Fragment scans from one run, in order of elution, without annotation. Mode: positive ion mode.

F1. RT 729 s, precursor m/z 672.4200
288.7080 = 100, 504.8204 = 65, 575.5090 = 65

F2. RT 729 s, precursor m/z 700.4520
85.1114 = 100, 104.0258 = 56, 107.0269 = 43, 108.0194 = 37, 115.0720 = 39, 205.1873 = 56, 345.2363 = 44, 358.2199 = 63, 377.9645 = 61, 407.3016 = 46,
422.2711 = 43, 446.7683 = 70, 447.2592 = 50, 474.6871 = 41, 488.3123 = 44, 516.8196 = 39, 532.1222 = 44, 611.9120 = 46, 642.3720 = 54, 659.9108 = 43,
661.4648 = 37, 672.9336 = 83

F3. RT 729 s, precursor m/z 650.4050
133.0865 = 82, 532.2499 = 100

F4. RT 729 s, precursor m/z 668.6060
89.0610 = 2, 109.1073 = 2, 133.0926 = 3, 166.0885 = 5, 168.1110 = 4, 283.2632 = 100, 283.2843 = 10, 284.2662 = 10, 311.2948 = 85, 312.2984 = 9,
322.2320 = 2, 322.2392 = 5, 325.3169 = 4, 549.5124 = 3, 579.7059 = 2

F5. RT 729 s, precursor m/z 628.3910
133.0937 = 68, 134.0877 = 38, 189.1528 = 53, 239.1499 = 46, 243.2213 = 68, 357.1537 = 55, 415.2497 = 79, 417.2483 = 59, 463.1865 = 41, 511.1162 = 39,
534.3422 = 100, 611.4114 = 46

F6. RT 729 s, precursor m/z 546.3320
124.0829 = 100, 159.0827 = 47, 175.0335 = 37, 237.0581 = 35, 247.0556 = 65, 286.9958 = 53, 291.1068 = 37, 291.1249 = 39, 293.1776 = 49, 298.0997 = 35,
325.2926 = 45, 334.8461 = 39, 338.1848 = 37, 368.2294 = 41, 383.9515 = 37, 403.0776 = 49, 430.1817 = 78, 461.2936 = 49, 461.3384 = 41, 501.3630 = 37,
506.3229 = 37, 530.4841 = 39

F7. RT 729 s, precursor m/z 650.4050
399.3057 = 100, 638.7601 = 94

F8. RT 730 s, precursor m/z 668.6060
89.0610 = 2, 133.0842 = 3, 166.0869 = 3, 210.1196 = 3, 283.2628 = 100, 283.2812 = 13, 284.2648 = 7, 284.2792 = 4, 311.2950 = 80, 311.3158 = 5,
312.2937 = 5, 312.3101 = 5, 427.3297 = 2

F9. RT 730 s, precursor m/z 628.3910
89.0638 = 51, 133.0872 = 100, 177.1265 = 63, 295.2228 = 46, 385.1128 = 60, 489.3149 = 48, 522.4274 = 59

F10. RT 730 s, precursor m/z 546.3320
59.9116 = 51, 219.0525 = 46, 234.0513 = 39, 267.1509 = 42, 276.2000 = 46, 285.9493 = 37, 305.1481 = 51, 351.8220 = 51, 367.8680 = 68, 371.2973 = 54,
416.7617 = 37, 427.2724 = 63, 432.2116 = 44, 458.3253 = 100, 464.2054 = 98, 464.7123 = 40, 487.4050 = 46, 490.3003 = 40, 502.1809 = 56, 507.3293 = 72,
518.3105 = 49, 529.4296 = 49

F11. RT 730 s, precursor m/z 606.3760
215.1393 = 62, 495.2662 = 53, 564.3340 = 45, 594.8976 = 100, 595.3999 = 43

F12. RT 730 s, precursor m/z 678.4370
117.0875 = 39, 140.0744 = 39, 297.1595 = 37, 303.0923 = 56, 357.8099 = 40, 395.1867 = 61, 421.8094 = 40, 496.3377 = 55, 521.5026 = 45, 551.3786 = 68,
567.4725 = 42, 568.7640 = 81, 606.3979 = 68, 626.6512 = 48, 633.4299 = 44, 642.4893 = 100, 650.9380 = 39, 656.7382 = 55

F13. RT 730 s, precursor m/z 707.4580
132.0984 = 31, 171.1158 = 23, 215.1373 = 24, 215.1455 = 26, 233.8279 = 50, 258.9930 = 24, 297.1783 = 53, 324.1001 = 24, 390.9856 = 25, 398.2534 = 24,
459.8081 = 100, 519.4695 = 32, 521.3118 = 27, 551.3250 = 21, 577.8596 = 42, 599.4275 = 49, 607.4035 = 30, 639.7963 = 26, 668.9017 = 21, 675.4036 = 34,
678.9676 = 78, 704.0294 = 31

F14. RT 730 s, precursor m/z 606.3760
124.0861 = 100

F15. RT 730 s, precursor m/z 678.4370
133.0898 = 42, 157.1036 = 94, 175.1386 = 65, 215.1040 = 45, 577.2211 = 53, 583.7673 = 100, 616.3928 = 47, 651.4243 = 45, 660.7524 = 79, 661.0568 = 44

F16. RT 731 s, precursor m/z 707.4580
133.9875 = 1, 137.0338 = 1, 138.1012 = 1, 175.1280 = 2, 197.1297 = 1, 225.8796 = 1, 233.1894 = 3, 271.1387 = 2, 288.1872 = 1, 339.2702 = 1,
452.2740 = 1, 475.8055 = 1, 524.6210 = 1, 525.1979 = 1, 544.2864 = 1, 587.6567 = 2, 615.3838 = 1, 618.3644 = 2, 672.9297 = 1, 678.9379 = 2,
704.0621 = 1, 707.4679 = 100

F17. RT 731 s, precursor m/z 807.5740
217.1688 = 1, 318.3644 = 1, 331.9110 = 1, 357.1500 = 1, 419.1956 = 1, 476.9515 = 1, 557.5204 = 1, 575.5408 = 1, 581.5339 = 1, 587.9009 = 1,
621.2523 = 1, 669.8183 = 1, 679.4455 = 1, 684.8752 = 1, 690.3951 = 1, 691.4623 = 1, 692.1421 = 1, 724.4366 = 1, 734.7125 = 1, 739.8809 = 1,
793.5210 = 1, 807.5822 = 100

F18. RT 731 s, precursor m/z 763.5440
144.0751 = 2, 166.0925 = 1, 214.1652 = 3, 253.1487 = 2, 310.7794 = 1, 411.3424 = 1, 558.4865 = 2, 567.7192 = 2, 575.9942 = 1, 583.3815 = 2,
602.5241 = 2, 603.4092 = 1, 633.3923 = 1, 639.4070 = 2, 671.8956 = 2, 719.2219 = 1, 722.9815 = 2, 729.4828 = 1, 730.9832 = 2, 755.3973 = 1,
761.6997 = 1, 763.5518 = 100

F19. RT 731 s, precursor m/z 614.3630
95.0495 = 34, 131.0667 = 27, 131.1086 = 22, 133.0839 = 100, 144.0951 = 23, 191.1248 = 25, 221.1371 = 40, 225.0539 = 26, 261.1152 = 20, 279.0692 = 33,
285.0171 = 29, 334.8555 = 20, 334.9364 = 22, 442.1519 = 24, 443.2915 = 23, 517.3857 = 46, 544.6569 = 32, 582.3614 = 20, 582.4134 = 22, 583.8988 = 24,
584.3771 = 30, 584.8832 = 31

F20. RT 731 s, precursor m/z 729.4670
59.0462 = 3, 177.1022 = 4, 245.1139 = 4, 247.9898 = 4, 274.1796 = 6, 287.1781 = 5, 297.2759 = 3, 308.1523 = 3, 359.1106 = 3, 510.2864 = 5,
537.4824 = 4, 589.5306 = 5, 598.0669 = 5, 598.8035 = 4, 601.8469 = 5, 626.4275 = 5, 656.8517 = 4, 688.3866 = 4, 688.5004 = 4, 701.4581 = 5,
712.5398 = 5, 729.4673 = 100

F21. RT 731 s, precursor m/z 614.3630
133.0887 = 100, 175.0389 = 30, 177.1143 = 83, 227.2362 = 24, 235.1157 = 19, 263.1571 = 24, 275.9952 = 21, 294.9471 = 21, 371.2335 = 22, 374.9748 = 48,
391.3681 = 27, 399.1876 = 23, 415.2447 = 37, 434.4406 = 29, 533.2265 = 19, 559.3543 = 22, 575.4158 = 20, 584.8673 = 22, 591.3626 = 20, 592.7814 = 22,
604.4888 = 36

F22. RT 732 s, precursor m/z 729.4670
140.0696 = 6, 177.1158 = 7, 250.0916 = 11, 327.2881 = 5, 418.5032 = 4, 421.0038 = 5, 440.3166 = 6, 467.0514 = 4, 482.8052 = 6, 489.2823 = 4,
503.3162 = 4, 530.2309 = 4, 534.9547 = 4, 589.5078 = 7, 685.5089 = 5, 687.4511 = 8, 692.9016 = 7, 700.4571 = 14, 700.4958 = 6, 700.9662 = 4,
711.3866 = 4, 729.4769 = 100

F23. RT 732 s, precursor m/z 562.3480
108.0871 = 94, 388.8978 = 100, 455.2095 = 81

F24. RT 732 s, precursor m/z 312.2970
88.0786 = 6, 116.1079 = 3, 131.0870 = 2, 181.0621 = 2, 200.1409 = 3, 200.2035 = 5, 226.1608 = 5, 256.2667 = 100, 257.2662 = 8

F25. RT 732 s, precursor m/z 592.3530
133.0889 = 29, 147.0999 = 15, 233.1553 = 17, 251.0242 = 19, 336.0585 = 18, 337.1544 = 18, 360.2150 = 19, 383.0236 = 15, 389.1732 = 15, 411.2868 = 16,
441.7989 = 16, 445.2795 = 16, 459.1957 = 16, 477.2897 = 17, 501.5789 = 19, 512.1718 = 20, 535.3065 = 14, 550.4077 = 23, 552.6824 = 14, 562.8637 = 25,
563.3680 = 72, 592.3483 = 100

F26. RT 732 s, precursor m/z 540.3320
90.9826 = 100, 117.0931 = 31, 124.0905 = 36, 131.0957 = 26, 133.0945 = 34, 173.1324 = 66, 207.9639 = 27, 221.1453 = 33, 236.1727 = 26, 324.0919 = 49,
356.2171 = 77, 371.2517 = 36, 380.1097 = 30, 429.1924 = 26, 445.2929 = 44, 445.7219 = 37, 453.1835 = 30, 499.2816 = 34, 499.3309 = 30, 505.3693 = 27,
518.8433 = 29, 522.3176 = 36

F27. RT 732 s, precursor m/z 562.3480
562.3685 = 100, 562.4569 = 1

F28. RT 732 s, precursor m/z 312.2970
88.0779 = 10, 95.0967 = 4, 102.0967 = 10, 107.0944 = 7, 111.0888 = 4, 116.1047 = 11, 122.0684 = 4, 130.1240 = 5, 138.1342 = 6, 172.1717 = 4,
182.0924 = 9, 187.0977 = 5, 219.0868 = 5, 226.0703 = 4, 255.1027 = 5, 256.1444 = 4, 256.2643 = 100, 257.2576 = 5, 257.2669 = 20, 267.1737 = 5,
271.2939 = 5, 297.2001 = 4

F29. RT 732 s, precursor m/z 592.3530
175.1445 = 48, 198.1133 = 44, 233.1709 = 57, 264.0482 = 39, 281.1865 = 44, 297.0896 = 61, 298.2940 = 39, 321.1599 = 44, 349.1930 = 44, 385.1762 = 67,
414.2130 = 46, 434.2817 = 100, 450.3259 = 52, 463.2953 = 78, 464.2609 = 46, 487.3929 = 39, 493.4021 = 48, 510.7934 = 43, 511.3488 = 48, 562.8776 = 57,
570.8647 = 65, 575.4200 = 91

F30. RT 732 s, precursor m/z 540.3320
89.0599 = 60, 101.0618 = 35, 101.0696 = 67, 133.0873 = 100, 155.0948 = 33, 177.1145 = 50, 318.7310 = 60, 323.8474 = 43, 327.2005 = 68, 356.1987 = 68,
356.2256 = 55, 374.2387 = 33, 441.8100 = 37, 458.1758 = 60

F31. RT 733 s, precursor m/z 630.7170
59.0537 = 98, 100.1102 = 37, 187.1098 = 39, 190.0453 = 41, 190.1263 = 49, 218.9227 = 45, 293.1639 = 45, 321.3247 = 59, 348.2141 = 100, 377.2085 = 41,
404.3091 = 69, 417.2687 = 37, 451.1981 = 43, 472.3451 = 49, 475.3030 = 37, 476.7588 = 41, 498.9591 = 55, 503.3732 = 51, 563.2603 = 82, 568.4384 = 39,
612.4082 = 39, 624.6969 = 94

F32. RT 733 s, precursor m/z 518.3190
174.0316 = 36, 196.1993 = 74, 207.2197 = 100, 227.1756 = 38, 242.8436 = 33, 249.1044 = 25, 250.1841 = 25, 253.1420 = 25, 300.1934 = 29, 307.0728 = 33,
324.2521 = 62, 362.8974 = 29, 397.1934 = 27, 406.2598 = 26, 451.0988 = 27, 461.3036 = 68, 472.4224 = 38, 474.4585 = 42, 477.3229 = 26, 478.2990 = 32,
479.2288 = 29, 488.3191 = 26

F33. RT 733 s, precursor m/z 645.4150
57.0710 = 3, 117.0934 = 2, 157.0946 = 2, 173.1196 = 3, 233.1143 = 2, 257.2196 = 3, 291.2164 = 4, 375.2583 = 4, 401.1754 = 3, 408.9872 = 3,
501.3320 = 3, 514.8890 = 3, 531.1465 = 2, 553.9160 = 3, 561.1680 = 2, 578.6682 = 3, 589.3978 = 5, 600.3623 = 2, 603.5742 = 3, 613.3465 = 2,
637.4556 = 2, 645.4105 = 100

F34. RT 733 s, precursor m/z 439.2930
135.0772 = 20, 159.0014 = 19, 171.1109 = 36, 179.1058 = 17, 201.0252 = 21, 207.1293 = 17, 212.0581 = 20, 219.0308 = 31, 221.1495 = 19, 242.1604 = 36,
283.1805 = 19, 287.1962 = 20, 291.0220 = 19, 301.1484 = 28, 326.2595 = 41, 367.2840 = 30, 374.2253 = 100, 398.2550 = 53, 398.2676 = 38, 399.1931 = 21,
399.3141 = 19, 399.3473 = 24

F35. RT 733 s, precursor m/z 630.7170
90.0625 = 30, 122.9227 = 58, 124.0755 = 40, 133.0882 = 57, 209.1524 = 40, 268.2053 = 33, 301.1462 = 42, 318.9391 = 35, 332.7710 = 55, 348.2174 = 43,
361.9744 = 35, 399.3088 = 47, 403.9654 = 45, 426.7647 = 33, 455.3783 = 32, 459.2389 = 43, 461.3003 = 33, 461.3303 = 33, 462.0068 = 100, 540.7181 = 30,
623.2644 = 38, 629.1991 = 33

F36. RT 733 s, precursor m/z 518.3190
109.1029 = 93, 111.0738 = 100, 201.1225 = 64, 222.1720 = 75, 239.1455 = 73, 307.0936 = 82, 315.0958 = 73, 328.1900 = 59, 478.2831 = 75, 478.3908 = 82

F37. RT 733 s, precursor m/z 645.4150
59.0493 = 2, 101.0630 = 3, 110.0412 = 2, 117.0863 = 2, 133.0886 = 2, 143.1413 = 2, 157.1246 = 6, 234.1734 = 3, 240.8692 = 2, 259.0628 = 2,
364.2250 = 3, 428.0159 = 3, 461.3050 = 2, 462.2743 = 4, 491.2691 = 2, 520.0535 = 4, 560.4803 = 3, 604.1863 = 3, 617.6928 = 3, 622.0486 = 2,
628.3741 = 2, 645.4130 = 100

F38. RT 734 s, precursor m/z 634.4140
115.0728 = 2, 115.0808 = 5, 117.0920 = 2, 121.0967 = 2, 123.9510 = 2, 131.0554 = 2, 151.0674 = 2, 187.1546 = 3, 223.0647 = 2, 311.2963 = 2,
342.1749 = 2, 343.2706 = 2, 346.2046 = 2, 367.1897 = 2, 370.3064 = 2, 392.1221 = 3, 459.4032 = 2, 478.1125 = 3, 494.8255 = 2, 611.7194 = 4,
612.0460 = 2, 634.4177 = 100

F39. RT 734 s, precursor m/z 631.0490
87.0469 = 44, 108.0560 = 42, 117.0951 = 53, 157.1217 = 44, 191.0799 = 100, 227.0931 = 81, 301.1848 = 47, 351.1098 = 44, 353.9042 = 51, 357.2071 = 53,
386.3012 = 42, 399.3748 = 71, 424.3404 = 44, 425.2098 = 44, 428.3618 = 41, 430.9602 = 46, 446.2411 = 42, 460.6965 = 41, 471.7776 = 41, 511.2414 = 51,
533.7953 = 41, 538.2900 = 42

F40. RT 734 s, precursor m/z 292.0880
79.0543 = 40, 91.0522 = 13, 129.0755 = 15, 131.0832 = 12, 140.0676 = 14, 145.0964 = 13, 151.1332 = 14, 177.0101 = 14, 184.1087 = 12, 207.1055 = 25,
208.1116 = 12, 221.1164 = 14, 221.1286 = 30, 235.1371 = 66, 259.2242 = 15, 262.1731 = 12, 263.0529 = 14, 264.0791 = 13, 276.0755 = 20, 277.0910 = 100,
277.1044 = 49, 278.1002 = 16

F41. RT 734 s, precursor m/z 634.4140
117.0967 = 100, 118.0976 = 63, 133.0803 = 38, 140.0664 = 44, 149.0939 = 44, 291.1975 = 38, 349.2433 = 46, 376.2379 = 38, 397.2814 = 38, 415.2963 = 52,
438.0837 = 71, 471.1786 = 42, 502.5146 = 58, 504.9798 = 42, 518.3625 = 38, 536.5474 = 40, 545.3725 = 46, 560.4244 = 40, 592.5001 = 42, 612.0514 = 46,
616.6376 = 46, 625.8936 = 60

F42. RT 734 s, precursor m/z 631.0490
59.0433 = 56, 115.0726 = 51, 133.1098 = 35, 148.0399 = 37, 215.1419 = 35, 263.1140 = 74, 275.2065 = 35, 317.2174 = 58, 339.1510 = 37, 341.1988 = 37,
363.0879 = 44, 369.1938 = 53, 443.0373 = 51, 447.1107 = 37, 562.1874 = 42, 573.1622 = 39, 590.3297 = 37, 595.3469 = 42, 607.7913 = 39, 612.0578 = 100,
614.6247 = 56, 616.3887 = 49

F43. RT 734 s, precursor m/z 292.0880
91.0502 = 45, 91.0554 = 89, 107.0519 = 49, 136.9825 = 26, 147.9987 = 29, 186.1065 = 27, 194.1021 = 29, 203.1260 = 41, 207.1008 = 36, 209.0978 = 69,
220.1057 = 36, 221.1248 = 67, 222.1224 = 67, 236.1271 = 100, 250.0535 = 27, 250.1345 = 29, 256.1803 = 81, 262.0703 = 29, 263.0793 = 27, 276.0789 = 27,
277.0792 = 27, 277.0920 = 69

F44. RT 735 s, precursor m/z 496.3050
69.0695 = 26, 73.0243 = 29, 73.0323 = 43, 125.1040 = 28, 133.0803 = 27, 133.0881 = 100, 203.0379 = 44, 239.1561 = 30, 262.9423 = 44, 281.2262 = 40,
283.1805 = 61, 311.1188 = 26, 311.9693 = 51, 345.3277 = 31, 397.2870 = 31, 411.7274 = 34, 413.9406 = 51, 431.9354 = 29, 455.3006 = 31, 457.2934 = 83,
460.3004 = 31, 487.0307 = 30

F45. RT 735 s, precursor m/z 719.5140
113.0617 = 37, 117.0890 = 26, 138.9065 = 26, 151.0816 = 27, 175.1360 = 31, 193.1308 = 35, 259.0562 = 27, 431.8475 = 27, 537.1550 = 35, 564.5267 = 31,
565.5302 = 42, 565.6739 = 33, 570.2218 = 27, 578.5222 = 54, 578.5403 = 100, 590.3676 = 42, 618.9489 = 35, 622.5098 = 74, 629.4384 = 28, 635.3904 = 30,
635.7048 = 36, 685.4464 = 27

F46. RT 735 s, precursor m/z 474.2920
115.0764 = 41, 133.0942 = 67, 143.9789 = 39, 147.0045 = 39, 148.0784 = 43, 175.0503 = 43, 216.8268 = 82, 226.9686 = 41, 233.1777 = 54, 240.8521 = 48,
272.9602 = 50, 306.1336 = 82, 309.3664 = 43, 393.2830 = 63, 427.2696 = 54, 433.2631 = 45, 433.2899 = 43, 433.2994 = 100, 439.3773 = 45, 447.3505 = 76,
456.4268 = 65, 457.3523 = 43

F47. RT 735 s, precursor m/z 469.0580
88.0509 = 28, 89.0621 = 100, 157.0881 = 86, 161.1214 = 27, 177.1104 = 28, 177.1177 = 41, 200.2003 = 30, 241.0457 = 37, 248.1730 = 46, 261.1234 = 28,
270.1267 = 56, 270.9024 = 46, 307.2652 = 30, 408.3307 = 28, 417.7585 = 39, 428.3208 = 39, 429.2074 = 31, 429.2609 = 43, 450.8090 = 28, 451.2734 = 30,
451.3652 = 28, 452.3882 = 28

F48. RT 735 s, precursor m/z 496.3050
89.0557 = 100, 122.9553 = 96, 133.0747 = 70, 139.0767 = 93, 157.1023 = 65, 315.3222 = 73, 409.2574 = 67, 414.4704 = 65, 414.9637 = 87, 429.3016 = 84,
439.2635 = 70, 462.5238 = 67

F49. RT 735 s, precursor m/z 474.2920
89.0582 = 29, 109.1031 = 50, 116.0877 = 52, 123.0419 = 30, 140.1035 = 27, 160.0545 = 74, 173.1325 = 30, 201.9749 = 30, 279.0967 = 27, 294.2547 = 27,
306.1265 = 30, 310.0167 = 53, 331.1568 = 27, 358.1988 = 47, 371.0917 = 36, 406.1939 = 29, 415.1572 = 56, 415.2842 = 65, 428.2227 = 27, 433.2652 = 100,
438.3258 = 29, 465.9243 = 30

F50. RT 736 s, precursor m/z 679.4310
125.0574 = 53, 130.0883 = 90, 155.0744 = 53, 211.0902 = 58, 263.0793 = 55, 277.1201 = 63, 279.1025 = 63, 367.1694 = 98, 483.3733 = 53, 537.4179 = 63,
545.1606 = 70, 580.9769 = 55, 597.9879 = 55, 598.9809 = 53, 618.1931 = 80, 620.2628 = 68, 626.3315 = 55, 645.5284 = 60, 657.0773 = 60, 661.4528 = 60,
670.1338 = 100, 671.3268 = 63

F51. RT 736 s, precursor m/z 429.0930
97.1001 = 32, 120.0565 = 55, 174.0702 = 72, 186.9159 = 40, 187.1546 = 33, 193.1981 = 32, 217.1937 = 37, 227.1259 = 33, 272.1473 = 40, 281.1892 = 43,
304.1603 = 43, 324.3202 = 40, 329.2680 = 40, 329.3285 = 77, 341.0238 = 60, 357.2848 = 35, 388.2350 = 33, 388.2737 = 87, 388.3123 = 35, 389.2422 = 42,
389.2893 = 100, 415.8065 = 33

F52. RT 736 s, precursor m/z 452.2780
88.9018 = 38, 133.0874 = 23, 155.9836 = 32, 161.0047 = 48, 177.0076 = 26, 205.1600 = 48, 221.0824 = 24, 287.1694 = 26, 299.1425 = 35, 308.3153 = 100,
351.1469 = 25, 367.2628 = 40, 370.2985 = 62, 390.7327 = 39, 402.0092 = 29, 411.2370 = 30, 411.2596 = 88, 411.2774 = 65, 411.2927 = 31, 412.2427 = 30,
412.2667 = 54, 412.2873 = 40

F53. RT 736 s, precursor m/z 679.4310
108.0847 = 30, 115.0896 = 23, 117.0516 = 30, 123.9456 = 23, 247.1070 = 100, 271.2093 = 25, 290.8776 = 26, 369.1397 = 42, 459.2231 = 32, 546.4048 = 30,
593.1596 = 31, 598.9703 = 31, 601.7078 = 43, 605.3068 = 26, 615.4470 = 25, 621.3470 = 54, 621.4152 = 31, 633.0263 = 27, 634.4011 = 32, 641.3958 = 30,
652.6592 = 31, 658.3892 = 25

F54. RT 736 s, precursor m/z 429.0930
110.1011 = 30, 116.0545 = 24, 137.0045 = 27, 163.1477 = 23, 185.0913 = 23, 191.1758 = 22, 201.0897 = 23, 217.0819 = 28, 249.1991 = 27, 271.1539 = 23,
287.8907 = 32, 301.1239 = 26, 311.2896 = 23, 342.2679 = 24, 370.1555 = 44, 370.3322 = 28, 387.2802 = 27, 388.2779 = 69, 389.2728 = 28, 389.2941 = 100,
389.3152 = 25, 421.3755 = 27

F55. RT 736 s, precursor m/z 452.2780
133.0893 = 82, 149.0307 = 53, 163.0672 = 44, 175.0779 = 71, 184.8937 = 56, 206.1956 = 58, 226.0381 = 44, 239.1490 = 51, 257.1891 = 51, 277.2101 = 78,
319.3030 = 56, 349.9376 = 44, 353.1510 = 47, 367.1854 = 49, 367.2609 = 53, 370.3028 = 96, 385.2661 = 60, 392.1978 = 51, 411.2576 = 84, 412.3179 = 73,
424.2730 = 69, 452.2837 = 100

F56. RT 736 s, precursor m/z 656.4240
89.0618 = 74, 117.0864 = 91, 515.6106 = 100

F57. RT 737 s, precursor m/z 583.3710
133.0821 = 94, 175.0795 = 35, 265.1649 = 65, 319.1883 = 37, 347.0892 = 56, 354.0926 = 63, 365.0684 = 44, 369.1502 = 67, 371.2335 = 48, 401.2812 = 35,
408.3082 = 100, 430.0355 = 80, 461.3781 = 39, 486.5773 = 41, 515.2537 = 46, 520.9064 = 41, 539.3776 = 89, 548.6262 = 37, 549.2362 = 48, 556.6915 = 69,
558.3264 = 48, 572.4367 = 48

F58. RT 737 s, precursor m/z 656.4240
285.2994 = 100, 363.1508 = 38, 373.2401 = 49, 564.6602 = 39, 593.4175 = 62, 616.3525 = 40, 626.4069 = 66, 638.4636 = 38

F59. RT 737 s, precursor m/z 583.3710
59.0631 = 30, 89.0681 = 28, 103.0763 = 27, 109.0261 = 28, 117.0979 = 65, 150.9986 = 32, 163.9503 = 35, 217.0072 = 29, 217.0460 = 35, 263.1571 = 32,
293.1741 = 38, 293.8699 = 27, 355.0056 = 62, 370.2119 = 34, 371.2061 = 32, 450.7589 = 44, 484.2676 = 29, 505.3273 = 37, 509.3547 = 32, 512.0776 = 30,
547.3367 = 29, 556.8534 = 100

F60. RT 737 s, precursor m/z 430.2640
90.9800 = 31, 147.0797 = 18, 164.9248 = 18, 178.1073 = 29, 181.1227 = 42, 189.1748 = 32, 208.1356 = 19, 215.1323 = 23, 221.1181 = 20, 221.2370 = 44,
247.1256 = 17, 284.1864 = 19, 289.8503 = 19, 302.2456 = 41, 307.2474 = 17, 370.1188 = 18, 389.0353 = 35, 389.2253 = 19, 389.2852 = 100, 389.3070 = 27,
395.1831 = 23, 399.7806 = 22

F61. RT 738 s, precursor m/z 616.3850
89.0585 = 46, 101.0600 = 93, 147.0003 = 37, 187.0265 = 36, 228.1250 = 60, 258.0450 = 39, 286.8397 = 70, 293.1758 = 31, 351.1164 = 49, 370.1241 = 48,
383.2042 = 36, 385.0175 = 46, 437.5102 = 36, 445.9914 = 30, 522.3055 = 40, 525.2817 = 64, 543.3061 = 100, 553.3641 = 30, 556.3738 = 91, 577.3519 = 42,
598.5002 = 31, 611.0566 = 42

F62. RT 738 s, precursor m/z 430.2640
137.1294 = 29, 138.0383 = 100, 145.0661 = 29, 146.0015 = 34, 158.1080 = 46, 168.9951 = 29, 185.1355 = 29, 242.9567 = 34, 256.1243 = 48, 259.0924 = 43,
279.8904 = 29, 282.2256 = 48, 311.2988 = 29, 325.2829 = 29, 326.0803 = 41, 326.9098 = 31, 329.1764 = 29, 347.1455 = 44, 389.2602 = 59, 389.2805 = 34,
396.0022 = 34, 413.3723 = 39

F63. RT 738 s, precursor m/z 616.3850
148.0202 = 20, 207.1279 = 17, 217.1556 = 30, 247.9673 = 27, 352.2186 = 17, 354.2054 = 21, 357.1778 = 17, 357.2086 = 26, 389.1028 = 25, 410.2679 = 18,
445.4278 = 25, 494.1826 = 17, 515.2545 = 23, 516.2737 = 24, 522.0093 = 19, 547.3508 = 18, 559.4181 = 25, 569.3405 = 29, 572.3765 = 25, 582.8815 = 24,
583.3870 = 100, 598.3810 = 22

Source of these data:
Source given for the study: cover crops
Preparation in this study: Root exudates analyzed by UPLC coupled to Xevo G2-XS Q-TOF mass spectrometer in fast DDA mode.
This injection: material: root exudate
Title: CoverCrop RootExudates LCMS/MS DDA
Keywords: cover crops
